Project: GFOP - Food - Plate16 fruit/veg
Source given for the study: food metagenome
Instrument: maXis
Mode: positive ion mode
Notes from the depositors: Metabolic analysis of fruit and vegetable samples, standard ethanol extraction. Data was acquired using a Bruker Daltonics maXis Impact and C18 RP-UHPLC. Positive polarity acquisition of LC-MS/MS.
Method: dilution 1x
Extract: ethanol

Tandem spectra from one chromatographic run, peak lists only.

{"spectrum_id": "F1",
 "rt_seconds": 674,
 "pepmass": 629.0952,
 "peak_list": [[186.123, 6], [438.292, 7], [496.324, 7], [586.440, 5], [621.415, 8], [629.096, 100]]}

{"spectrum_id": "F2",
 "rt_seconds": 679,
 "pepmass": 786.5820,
 "peak_list": [[268.098, 4], [322.144, 3], [390.206, 3], [526.331, 25], [527.331, 10], [528.352, 5], [582.392, 3], [783.873, 3], [784.202, 2], [786.583, 100]]}

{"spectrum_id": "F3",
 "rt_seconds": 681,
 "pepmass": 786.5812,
 "peak_list": [[268.093, 4], [270.111, 3], [322.146, 5], [336.164, 3], [390.209, 5], [526.332, 22], [527.336, 8], [528.339, 3], [582.390, 4], [786.582, 100]]}

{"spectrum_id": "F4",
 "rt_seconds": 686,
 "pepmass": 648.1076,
 "peak_list": [[186.125, 4], [380.243, 5], [389.253, 6], [438.283, 8], [447.292, 5], [467.307, 5], [563.367, 6], [648.104, 100]]}

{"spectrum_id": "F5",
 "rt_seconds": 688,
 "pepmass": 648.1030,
 "peak_list": [[117.092, 5], [389.252, 4], [409.268, 8], [447.293, 7], [467.310, 7], [496.325, 5], [505.331, 5], [563.378, 6], [621.413, 4], [648.106, 100]]}

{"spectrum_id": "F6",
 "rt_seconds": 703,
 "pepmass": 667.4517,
 "peak_list": [[409.267, 5], [438.289, 4], [475.295, 5], [481.311, 4], [496.828, 5], [505.317, 4], [505.352, 5], [621.409, 4], [665.516, 4], [667.451, 100]]}

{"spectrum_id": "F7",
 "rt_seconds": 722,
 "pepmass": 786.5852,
 "peak_list": [[268.098, 5], [270.110, 2], [322.146, 4], [390.211, 2], [459.279, 1], [526.332, 18], [527.334, 8], [528.345, 3], [582.401, 2], [786.581, 100]]}

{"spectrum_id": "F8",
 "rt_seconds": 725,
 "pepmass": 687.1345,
 "peak_list": [[117.092, 7], [583.390, 5], [685.434, 47], [687.138, 100]]}

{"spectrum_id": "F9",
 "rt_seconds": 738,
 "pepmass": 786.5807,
 "peak_list": [[268.099, 7], [322.144, 2], [336.158, 2], [390.202, 3], [402.199, 2], [526.332, 23], [527.337, 8], [528.343, 3], [582.411, 3], [786.579, 100]]}

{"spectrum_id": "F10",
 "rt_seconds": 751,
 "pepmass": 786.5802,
 "peak_list": [[268.097, 5], [322.143, 3], [390.208, 2], [458.274, 2], [526.334, 23], [527.226, 2], [527.335, 7], [528.323, 2], [650.476, 2], [786.581, 100]]}

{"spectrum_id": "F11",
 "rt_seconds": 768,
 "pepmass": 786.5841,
 "peak_list": [[268.094, 4], [270.109, 3], [322.150, 3], [526.328, 14], [527.340, 10], [528.339, 3], [657.470, 2], [658.470, 2], [783.474, 3], [786.580, 100]]}

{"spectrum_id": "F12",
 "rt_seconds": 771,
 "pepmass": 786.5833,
 "peak_list": [[268.095, 7], [322.142, 4], [334.141, 2], [391.210, 2], [526.331, 26], [527.333, 7], [528.345, 3], [657.470, 3], [783.475, 3], [786.582, 100]]}

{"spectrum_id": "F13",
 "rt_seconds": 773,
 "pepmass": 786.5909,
 "peak_list": [[268.099, 5], [270.113, 2], [390.212, 3], [526.331, 20], [527.336, 6], [528.345, 3], [582.386, 2], [658.477, 3], [783.474, 3], [786.583, 100]]}

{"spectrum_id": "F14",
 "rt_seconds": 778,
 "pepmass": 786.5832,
 "peak_list": [[268.101, 5], [322.140, 4], [336.168, 2], [390.208, 3], [402.208, 2], [526.331, 16], [527.335, 8], [528.341, 2], [783.484, 3], [786.580, 100]]}

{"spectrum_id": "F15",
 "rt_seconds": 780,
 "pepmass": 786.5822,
 "peak_list": [[268.098, 4], [322.143, 3], [526.332, 23], [527.333, 9], [528.346, 2], [529.347, 2], [594.389, 2], [657.479, 2], [783.496, 2], [786.583, 100]]}

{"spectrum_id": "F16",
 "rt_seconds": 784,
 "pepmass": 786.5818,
 "peak_list": [[268.095, 4], [322.142, 3], [390.208, 3], [402.209, 2], [526.331, 18], [527.333, 6], [528.352, 3], [657.472, 2], [783.479, 2], [786.581, 100]]}

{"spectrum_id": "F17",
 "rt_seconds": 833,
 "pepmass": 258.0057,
 "peak_list": [[103.053, 9], [131.049, 100], [132.050, 5], [159.043, 13], [161.058, 5], [189.054, 96]]}

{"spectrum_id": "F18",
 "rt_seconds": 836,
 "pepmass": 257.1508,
 "peak_list": [[95.050, 5], [103.054, 13], [131.049, 100], [159.042, 5], [161.062, 10], [189.055, 56], [201.924, 4]]}

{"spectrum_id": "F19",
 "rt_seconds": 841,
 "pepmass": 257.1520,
 "peak_list": [[103.052, 14], [131.049, 100], [133.069, 5], [159.042, 12], [175.035, 5], [189.054, 72], [201.059, 6]]}
